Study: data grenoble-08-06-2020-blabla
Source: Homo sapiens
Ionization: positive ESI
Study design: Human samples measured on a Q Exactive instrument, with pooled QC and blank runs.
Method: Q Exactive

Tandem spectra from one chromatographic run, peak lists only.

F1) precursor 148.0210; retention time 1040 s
148.021 100
140.146 24
138.036 56
130.031 51
120.047 56
113.987 26
97.010 76
96.953 30
86.038 30
69.008 57

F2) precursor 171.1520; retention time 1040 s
171.152 100
148.979 86
148.021 24
130.969 24
125.963 23
97.010 23
89.942 19
89.073 67
83.087 21
72.046 62

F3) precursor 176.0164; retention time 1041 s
176.016 19
158.005 18
153.958 8
146.964 19
128.953 15
125.005 100
106.994 29
97.010 29
78.999 9
55.936 13

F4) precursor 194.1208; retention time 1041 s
194.121 100
170.976 18
149.062 5
147.959 3
141.973 14
135.046 69
118.957 3
107.051 7
82.935 7
58.067 21

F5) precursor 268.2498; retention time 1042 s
268.250 26
245.233 100
105.075 30
93.039 78
91.059 78
77.044 53
75.028 30
73.049 23
61.012 23
59.033 26

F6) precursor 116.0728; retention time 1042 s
116.073 37
93.039 5
92.950 7
88.078 8
74.940 16
70.067 100

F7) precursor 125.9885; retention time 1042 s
120.983 10
108.046 84
102.972 22
102.950 6
98.062 9
84.962 100
80.051 29
70.067 5
56.966 4
55.056 3

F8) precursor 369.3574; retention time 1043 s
369.357 100
161.135 18
147.119 23
135.119 14
119.088 9
109.103 16
107.088 9
105.072 9
95.088 18
81.072 18

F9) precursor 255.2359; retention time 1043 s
231.937 39
213.926 100
201.925 30
183.915 27
95.088 24
83.087 27
81.072 24
69.072 26
57.072 37
55.936 36

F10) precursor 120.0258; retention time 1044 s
120.026 100
103.056 10
102.057 4
102.015 4
97.010 56
78.999 13
74.062 7
61.041 6
60.988 6
56.051 4

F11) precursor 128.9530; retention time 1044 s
128.953 58
123.968 15
101.109 13
97.010 34
88.970 19
83.051 15
58.067 13
57.035 20
55.936 100
55.056 18

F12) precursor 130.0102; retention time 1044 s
125.963 5
120.026 25
97.010 100
84.083 13
84.046 9
78.999 10
71.931 3
